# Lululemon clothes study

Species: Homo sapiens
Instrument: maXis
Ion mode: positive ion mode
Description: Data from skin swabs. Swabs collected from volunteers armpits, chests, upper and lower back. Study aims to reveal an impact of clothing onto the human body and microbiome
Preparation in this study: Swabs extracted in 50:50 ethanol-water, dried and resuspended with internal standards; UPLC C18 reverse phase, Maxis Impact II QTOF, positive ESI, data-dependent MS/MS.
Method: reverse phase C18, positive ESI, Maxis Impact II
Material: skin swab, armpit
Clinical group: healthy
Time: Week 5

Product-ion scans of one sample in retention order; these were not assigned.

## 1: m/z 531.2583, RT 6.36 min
mz: [531.256, 529.349, 529.308, 497.116, 487.259, 473.246, 472.302, 451.357, 428.338, 402.938, 347.196, 337.102, 277.225, 265.163, 260.106, 257.255, 257.227, 250.141, 233.078, 213.222, 177.091, 117.089]
relInt: [999, 281, 223, 132, 111, 124, 136, 227, 128, 169, 178, 145, 153, 128, 124, 111, 140, 186, 120, 128, 111, 120]

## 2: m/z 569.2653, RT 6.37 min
mz: [569.268, 555.025, 490.310, 489.308, 441.244, 419.282, 401.256, 375.252, 371.151, 347.106, 313.211, 287.190, 259.089, 251.077, 241.223, 237.108, 233.073, 201.133, 189.042, 185.047, 159.066, 107.085]
relInt: [999, 175, 112, 262, 129, 104, 158, 112, 104, 121, 100, 225, 96, 100, 104, 154, 117, 129, 125, 121, 133, 100]

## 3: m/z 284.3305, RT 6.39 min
mz: [284.333, 281.238, 266.156, 265.257, 265.137, 264.982, 247.201, 155.093, 124.121, 112.079, 85.063, 83.083]
relInt: [999, 80, 101, 66, 73, 87, 73, 101, 129, 84, 87, 28]

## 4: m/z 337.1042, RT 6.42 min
mz: [337.106, 319.285, 308.878, 297.171, 282.121, 246.951, 237.001, 193.095, 181.054, 155.110, 95.086]
relInt: [999, 139, 95, 145, 177, 133, 202, 177, 177, 183, 139]

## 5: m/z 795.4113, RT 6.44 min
mz: [795.417, 775.912, 717.534, 693.482, 676.477, 675.466, 654.441, 581.318, 492.324, 490.157, 488.223, 432.214, 335.226, 324.664, 291.210, 288.157, 191.174, 175.130, 173.139, 149.016, 117.093, 97.105]
relInt: [999, 76, 71, 171, 133, 216, 69, 78, 78, 67, 67, 71, 76, 76, 105, 76, 90, 162, 78, 67, 97, 81]

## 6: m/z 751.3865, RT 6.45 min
mz: [751.391, 704.391, 671.501, 651.456, 649.453, 633.449, 632.440, 631.439, 583.068, 561.044, 461.498, 437.126, 359.251, 326.799, 281.145, 269.066, 257.007, 249.065, 238.085, 229.070, 213.223, 174.157]
relInt: [999, 51, 92, 54, 91, 68, 129, 171, 59, 52, 56, 61, 45, 58, 45, 54, 51, 54, 49, 54, 49, 52]

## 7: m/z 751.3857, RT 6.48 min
mz: [751.390, 749.495, 748.477, 748.388, 709.371, 672.516, 671.510, 646.294, 631.443, 590.384, 536.090, 512.291, 445.997, 406.239, 333.103, 301.139, 287.143, 259.246, 227.133, 177.115, 167.084, 157.083]
relInt: [999, 118, 73, 79, 100, 68, 129, 115, 207, 79, 89, 81, 87, 68, 66, 81, 110, 71, 71, 68, 66, 71]

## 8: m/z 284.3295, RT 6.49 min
mz: [284.331, 266.973, 265.241, 265.215, 250.226, 249.217, 209.197, 192.879, 160.116, 141.819, 125.061, 95.082]
relInt: [999, 136, 207, 121, 136, 178, 214, 193, 171, 43, 207, 207]

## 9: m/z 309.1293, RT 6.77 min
mz: [309.129, 307.223, 293.154, 275.156, 274.076, 272.848, 239.087, 236.021, 228.136, 194.114, 109.102, 102.959]
relInt: [999, 87, 78, 103, 99, 54, 149, 124, 136, 58, 83, 37]

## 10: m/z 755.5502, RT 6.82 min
mz: [755.551, 752.523, 751.516, 568.084, 407.298, 331.248, 274.211, 273.208, 256.840, 251.184, 234.175, 233.172, 215.163, 175.130, 159.138, 158.127, 157.123, 117.090, 101.097, 100.084, 99.079, 87.044]
relInt: [127, 130, 94, 99, 97, 120, 122, 153, 97, 99, 120, 280, 581, 125, 89, 143, 999, 148, 232, 99, 438, 92]

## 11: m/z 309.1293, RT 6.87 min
mz: [309.132, 307.228, 285.856, 281.118, 223.034, 209.116, 207.217, 203.144, 196.863, 193.043, 179.106, 171.015, 157.009]
relInt: [999, 107, 103, 56, 99, 69, 103, 103, 99, 99, 81, 73, 116]

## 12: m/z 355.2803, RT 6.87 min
mz: [355.283, 353.155, 345.125, 339.161, 337.238, 321.664, 312.216, 305.103, 289.864, 266.167, 266.060, 249.062, 247.045, 245.224, 244.112, 225.225, 189.161, 173.160, 163.157, 158.991, 150.967, 89.045]
relInt: [999, 152, 101, 96, 112, 137, 101, 101, 96, 107, 137, 147, 127, 117, 101, 132, 122, 91, 147, 86, 96, 142]

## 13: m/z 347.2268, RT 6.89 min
mz: [347.227, 328.861, 327.260, 318.208, 307.148, 304.932, 295.047, 290.153, 253.095, 249.100, 232.132, 231.124, 231.090, 217.181, 209.071, 203.110, 191.058, 174.089, 171.031, 151.104, 115.011, 104.933]
relInt: [999, 87, 71, 119, 154, 74, 116, 129, 93, 77, 190, 74, 87, 122, 103, 244, 71, 116, 87, 106, 112, 84]

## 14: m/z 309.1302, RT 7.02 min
mz: [309.131, 307.228, 307.154, 306.806, 303.185, 300.331, 293.287, 286.176, 275.275, 267.158, 258.868, 237.105, 226.084, 209.199, 209.150, 203.177, 168.865, 163.908, 121.119, 117.094, 95.086]
relInt: [999, 126, 92, 52, 96, 201, 87, 87, 96, 79, 122, 109, 100, 105, 87, 100, 83, 105, 87, 126, 122]

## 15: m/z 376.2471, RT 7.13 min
mz: [376.248, 368.756, 347.230, 347.173, 336.371, 312.302, 309.153, 290.171, 271.124, 261.155, 233.135, 232.132, 231.090, 229.072, 209.064, 204.121, 203.111, 202.094, 194.114, 191.060, 177.144, 174.091]
relInt: [999, 107, 88, 187, 143, 88, 99, 107, 88, 298, 118, 400, 107, 125, 99, 132, 242, 99, 121, 129, 92, 257]

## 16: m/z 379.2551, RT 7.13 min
mz: [379.257, 377.244, 376.746, 362.105, 358.186, 351.128, 347.725, 347.172, 313.144, 310.296, 309.118, 302.328, 294.177, 249.099, 234.134, 233.134, 232.193, 206.111, 174.159, 173.157, 117.096, 115.105]
relInt: [999, 263, 289, 315, 219, 237, 237, 193, 202, 324, 202, 228, 175, 202, 228, 342, 166, 324, 210, 263, 193, 228]

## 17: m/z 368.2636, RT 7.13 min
mz: [329.232, 325.341, 324.322, 313.257, 289.242, 249.206, 233.171, 231.201, 231.181, 216.113, 193.141, 185.136, 176.141, 174.155, 173.152, 117.089, 115.112, 115.077, 107.057, 101.097, 81.030, 81.011]
relInt: [186, 221, 230, 248, 203, 274, 274, 265, 327, 195, 177, 583, 168, 442, 442, 610, 999, 239, 177, 336, 221, 292]

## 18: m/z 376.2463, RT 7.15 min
mz: [376.248, 360.146, 347.174, 307.142, 298.890, 290.168, 290.134, 289.185, 289.128, 279.111, 271.121, 261.154, 234.122, 232.133, 203.108, 203.081, 192.163, 179.103, 177.089, 173.152, 173.063, 133.019]
relInt: [999, 161, 172, 241, 149, 161, 161, 230, 161, 190, 172, 155, 161, 574, 161, 190, 258, 184, 155, 195, 184, 224]

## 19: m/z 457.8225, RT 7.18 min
mz: [455.333, 449.308, 440.367, 416.279, 413.282, 375.195, 365.156, 351.209, 319.232, 300.152, 232.131, 229.197, 218.107, 210.114, 189.158, 185.129, 177.112, 133.083, 100.120, 97.099, 89.060, 87.045]
relInt: [535, 589, 553, 660, 571, 660, 500, 500, 696, 767, 642, 589, 749, 624, 589, 553, 607, 999, 607, 589, 482, 624]

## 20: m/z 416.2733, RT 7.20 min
mz: [416.274, 414.328, 414.261, 413.772, 405.297, 399.273, 362.239, 331.162, 329.208, 317.197, 289.165, 233.062, 219.093, 195.123, 193.034, 177.089, 144.076, 133.085, 129.154, 125.130, 111.080, 95.080]
relInt: [999, 201, 153, 135, 113, 148, 109, 135, 118, 118, 201, 100, 96, 131, 148, 135, 153, 96, 122, 122, 153, 92]

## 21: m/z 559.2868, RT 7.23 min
mz: [559.286, 557.331, 556.368, 555.682, 555.363, 554.704, 497.408, 439.339, 361.253, 347.726, 265.169, 249.108, 243.119, 233.170, 231.054, 221.137, 209.029, 203.092, 175.129, 174.062, 173.157, 115.082]
relInt: [999, 80, 71, 114, 86, 106, 77, 80, 140, 106, 77, 83, 74, 94, 80, 71, 83, 94, 74, 71, 91, 94]

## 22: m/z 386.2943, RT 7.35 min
mz: [384.321, 368.389, 309.225, 292.216, 291.214, 234.186, 233.173, 231.195, 177.134, 176.130, 175.131, 173.206, 173.152, 118.092, 117.091, 116.115, 115.154, 115.110, 115.075, 101.095, 87.045, 77.044]
relInt: [87, 77, 77, 94, 123, 137, 250, 82, 79, 113, 778, 82, 282, 94, 999, 77, 108, 397, 130, 185, 82, 75]

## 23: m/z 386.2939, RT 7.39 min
mz: [367.273, 349.248, 341.232, 292.224, 276.923, 251.188, 248.085, 235.193, 234.153, 233.177, 203.018, 176.140, 175.134, 173.151, 145.118, 117.092, 116.116, 115.112, 115.073, 113.063, 101.094, 99.079]
relInt: [125, 91, 79, 113, 73, 73, 73, 100, 104, 113, 104, 110, 177, 161, 100, 999, 113, 271, 73, 100, 116, 100]

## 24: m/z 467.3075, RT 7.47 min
mz: [467.309, 465.802, 465.344, 450.406, 449.382, 438.229, 351.196, 254.134, 249.109, 188.102, 177.110, 175.131, 167.125, 157.121, 135.098, 133.086, 117.089, 115.075, 99.075, 91.082, 89.060, 85.099]
relInt: [999, 44, 57, 65, 68, 47, 68, 47, 64, 77, 55, 66, 47, 66, 47, 64, 318, 68, 66, 50, 94, 58]

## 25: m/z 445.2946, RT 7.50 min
mz: [445.298, 434.317, 434.042, 429.300, 404.231, 372.246, 348.749, 348.198, 337.739, 327.292, 294.233, 262.060, 257.233, 221.075, 211.241, 188.105, 174.120, 166.069, 133.083, 127.154, 117.092, 89.060]
relInt: [999, 149, 133, 124, 141, 182, 108, 100, 153, 153, 120, 100, 100, 108, 116, 174, 108, 162, 108, 112, 129, 133]

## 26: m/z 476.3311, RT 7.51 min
mz: [429.242, 417.072, 371.237, 367.267, 353.230, 313.199, 291.214, 234.178, 233.171, 215.162, 206.132, 176.135, 175.129, 158.130, 157.124, 117.091, 115.074, 101.096, 100.084, 99.081, 97.067, 81.030]
relInt: [215, 202, 411, 372, 196, 242, 313, 196, 509, 588, 222, 333, 418, 340, 999, 862, 333, 196, 281, 758, 235, 418]

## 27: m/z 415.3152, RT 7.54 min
mz: [413.318, 407.299, 309.205, 292.217, 291.218, 251.188, 233.174, 176.136, 175.132, 174.156, 173.153, 139.112, 135.098, 133.090, 118.099, 117.090, 115.133, 115.111, 115.075, 101.093, 99.079, 97.099]
relInt: [68, 96, 56, 41, 111, 49, 344, 51, 709, 51, 269, 41, 64, 55, 46, 999, 43, 182, 87, 122, 55, 39]

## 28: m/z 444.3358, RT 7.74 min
mz: [407.298, 349.260, 309.224, 293.225, 291.218, 251.186, 234.181, 233.174, 231.195, 176.136, 175.132, 174.157, 173.152, 159.138, 135.103, 118.096, 117.091, 116.116, 115.112, 115.072, 101.095, 99.081]
relInt: [45, 40, 25, 29, 81, 39, 40, 252, 38, 81, 481, 33, 249, 33, 46, 28, 999, 59, 384, 77, 63, 33]

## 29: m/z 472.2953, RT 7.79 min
mz: [472.296, 423.187, 365.145, 325.302, 309.101, 307.104, 305.092, 304.107, 293.103, 291.244, 264.068, 251.056, 249.061, 247.048, 211.025, 191.019, 189.007, 188.028, 175.133, 173.155, 173.007, 125.134]
relInt: [999, 335, 355, 215, 228, 268, 342, 221, 241, 248, 389, 315, 516, 349, 483, 248, 235, 389, 235, 436, 215, 228]

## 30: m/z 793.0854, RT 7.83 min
mz: [465.343, 425.313, 407.302, 349.259, 291.215, 289.239, 234.179, 233.174, 231.194, 191.161, 176.137, 175.132, 174.157, 173.153, 173.116, 159.138, 118.093, 117.090, 115.111, 115.074, 101.096, 97.066]
relInt: [112, 45, 51, 120, 141, 67, 49, 451, 194, 67, 131, 530, 66, 999, 76, 64, 117, 760, 483, 115, 129, 51]

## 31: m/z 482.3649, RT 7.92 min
mz: [429.280, 371.238, 369.259, 349.258, 347.276, 291.215, 243.174, 233.175, 231.194, 214.154, 185.134, 176.136, 175.131, 174.156, 173.153, 135.100, 117.091, 115.111, 115.075, 101.096, 99.079, 81.031]
relInt: [82, 77, 62, 103, 65, 146, 77, 344, 148, 95, 64, 73, 645, 105, 785, 77, 816, 999, 102, 99, 66, 235]

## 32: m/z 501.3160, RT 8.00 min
mz: [501.319, 481.240, 423.202, 365.144, 349.377, 309.092, 307.104, 305.090, 291.158, 289.252, 249.048, 248.054, 247.044, 233.178, 211.022, 209.033, 191.023, 175.131, 174.169, 173.155, 117.089, 115.111]
relInt: [999, 78, 109, 86, 70, 64, 165, 86, 60, 84, 119, 80, 76, 127, 62, 74, 115, 88, 62, 261, 109, 319]

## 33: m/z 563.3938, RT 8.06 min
mz: [487.329, 429.283, 407.299, 371.242, 331.245, 291.218, 273.204, 235.159, 233.177, 216.171, 215.165, 206.140, 176.138, 175.133, 158.128, 157.121, 135.103, 117.089, 115.075, 101.095, 99.080, 81.031]
relInt: [136, 184, 109, 150, 128, 120, 82, 88, 422, 103, 422, 139, 122, 487, 127, 999, 87, 577, 169, 161, 479, 253]

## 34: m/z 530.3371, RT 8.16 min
mz: [530.338, 527.348, 481.265, 481.230, 463.223, 407.167, 309.105, 308.111, 289.118, 264.062, 251.052, 249.061, 247.051, 234.049, 209.037, 189.005, 175.134, 175.073, 174.069, 173.154, 117.089, 115.111]
relInt: [999, 184, 194, 205, 216, 205, 167, 227, 178, 173, 270, 481, 351, 167, 189, 335, 330, 173, 211, 578, 513, 740]

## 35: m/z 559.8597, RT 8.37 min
mz: [559.860, 483.235, 423.188, 369.274, 307.093, 305.102, 291.213, 257.023, 249.055, 247.047, 233.176, 231.196, 211.033, 189.046, 175.132, 175.005, 174.156, 173.153, 117.090, 115.111, 115.075, 99.079]
relInt: [439, 231, 225, 384, 209, 214, 258, 219, 219, 269, 401, 285, 214, 214, 911, 203, 203, 505, 510, 999, 307, 362]

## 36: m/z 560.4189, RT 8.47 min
mz: [407.300, 367.268, 349.259, 291.216, 243.172, 234.175, 233.174, 231.194, 176.136, 175.132, 174.157, 173.153, 159.135, 135.103, 118.095, 117.090, 116.115, 115.111, 115.074, 101.095, 99.080, 81.029]
relInt: [55, 25, 71, 160, 27, 57, 356, 93, 85, 539, 62, 408, 43, 27, 74, 999, 36, 477, 89, 121, 45, 28]

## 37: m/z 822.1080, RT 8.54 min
mz: [465.342, 407.302, 349.255, 291.216, 289.237, 251.183, 234.174, 233.173, 232.195, 231.194, 215.166, 176.134, 175.131, 174.156, 173.153, 173.116, 118.095, 117.090, 115.111, 115.075, 101.096, 99.080]
relInt: [87, 93, 92, 148, 122, 113, 68, 379, 117, 279, 65, 94, 568, 118, 999, 87, 90, 801, 479, 136, 180, 107]

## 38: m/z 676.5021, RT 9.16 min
mz: [465.339, 407.299, 367.271, 349.258, 309.226, 291.216, 234.175, 233.174, 231.196, 203.163, 176.137, 175.132, 174.156, 173.153, 159.141, 157.123, 117.090, 116.114, 115.111, 115.074, 101.095, 99.079]
relInt: [47, 82, 64, 109, 62, 216, 77, 452, 218, 51, 91, 999, 81, 781, 65, 51, 772, 54, 762, 150, 113, 65]

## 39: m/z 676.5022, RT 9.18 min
mz: [524.387, 407.296, 349.258, 291.218, 234.178, 233.174, 232.200, 231.196, 176.136, 175.133, 174.156, 173.153, 159.138, 157.121, 118.093, 117.091, 116.115, 116.077, 115.111, 115.074, 101.095, 99.080]
relInt: [50, 51, 186, 145, 57, 376, 42, 142, 44, 681, 134, 837, 40, 42, 76, 999, 91, 37, 766, 140, 92, 95]

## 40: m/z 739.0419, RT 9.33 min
mz: [739.044, 737.493, 737.071, 736.993, 736.563, 736.493, 735.988, 735.495, 734.994, 677.453, 619.437, 293.224, 249.200, 249.065, 241.198, 233.169, 175.132, 173.154, 117.088, 116.120, 115.144, 115.113]
relInt: [443, 271, 246, 596, 266, 610, 487, 999, 157, 148, 217, 162, 153, 157, 172, 187, 241, 669, 290, 207, 162, 295]

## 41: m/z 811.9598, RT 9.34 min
mz: [746.000, 729.315, 729.011, 728.512, 728.184, 728.010, 727.711, 727.605, 727.510, 727.246, 727.101, 721.735, 698.471, 621.453, 562.327, 394.215, 390.676, 345.213, 216.123, 193.078, 173.154, 115.110]
relInt: [41, 36, 179, 576, 37, 923, 39, 44, 999, 36, 35, 35, 35, 47, 35, 37, 51, 41, 35, 48, 35, 47]

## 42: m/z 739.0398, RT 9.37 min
mz: [739.046, 737.123, 737.068, 736.994, 736.494, 736.001, 735.493, 734.946, 734.023, 733.483, 719.495, 387.236, 292.222, 289.221, 261.728, 233.170, 231.191, 173.148, 162.067, 159.139, 117.092, 116.118]
relInt: [762, 221, 290, 275, 496, 427, 999, 252, 313, 282, 229, 282, 297, 236, 267, 442, 633, 313, 236, 244, 534, 229]

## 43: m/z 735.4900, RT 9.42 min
mz: [735.495, 733.540, 732.992, 732.825, 526.374, 347.277, 312.229, 307.106, 280.167, 272.191, 247.048, 233.176, 231.245, 231.198, 211.015, 191.017, 175.094, 173.153, 159.142, 117.090, 115.112, 101.094]
relInt: [999, 204, 270, 237, 217, 197, 210, 210, 191, 204, 223, 493, 210, 421, 191, 322, 223, 618, 197, 572, 361, 223]

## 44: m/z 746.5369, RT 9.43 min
mz: [734.492, 717.547, 717.493, 349.247, 307.245, 290.236, 272.196, 271.157, 269.720, 251.185, 243.176, 233.203, 233.179, 231.195, 175.135, 173.152, 159.142, 117.114, 117.091, 115.110, 101.085, 81.029]
relInt: [184, 270, 230, 191, 217, 223, 204, 197, 197, 177, 230, 256, 421, 381, 197, 999, 184, 191, 624, 408, 197, 191]

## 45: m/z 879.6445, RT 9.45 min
mz: [773.547, 728.523, 727.502, 697.519, 465.339, 407.297, 405.320, 349.257, 307.243, 291.216, 233.176, 231.195, 176.135, 175.132, 174.157, 173.154, 159.147, 159.114, 117.092, 115.110, 115.074, 101.095]
relInt: [269, 257, 383, 323, 269, 257, 239, 269, 257, 712, 263, 353, 539, 999, 544, 987, 239, 239, 640, 909, 239, 317]

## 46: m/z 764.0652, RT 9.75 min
mz: [408.308, 407.308, 349.258, 291.219, 289.230, 233.174, 232.199, 231.192, 231.154, 176.138, 175.133, 174.155, 173.153, 159.138, 157.123, 135.097, 117.140, 117.090, 115.112, 115.074, 101.095, 99.081]
relInt: [69, 104, 203, 192, 66, 330, 67, 170, 63, 113, 377, 73, 999, 72, 89, 76, 61, 779, 690, 286, 286, 87]

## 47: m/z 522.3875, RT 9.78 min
mz: [447.319, 407.299, 399.775, 389.249, 379.263, 350.268, 313.194, 307.249, 234.183, 233.169, 232.191, 231.200, 214.148, 175.135, 174.157, 173.156, 118.094, 117.091, 115.112, 115.075, 101.097, 81.031]
relInt: [257, 266, 403, 330, 330, 275, 302, 284, 293, 733, 275, 266, 275, 440, 257, 495, 284, 999, 477, 247, 247, 257]

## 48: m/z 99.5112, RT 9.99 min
mz: [98.011, 97.028, 97.009, 96.971, 91.025, 91.008, 88.022, 88.004, 79.015, 74.940]
relInt: [244, 223, 999, 261, 185, 212, 445, 195, 217, 223]
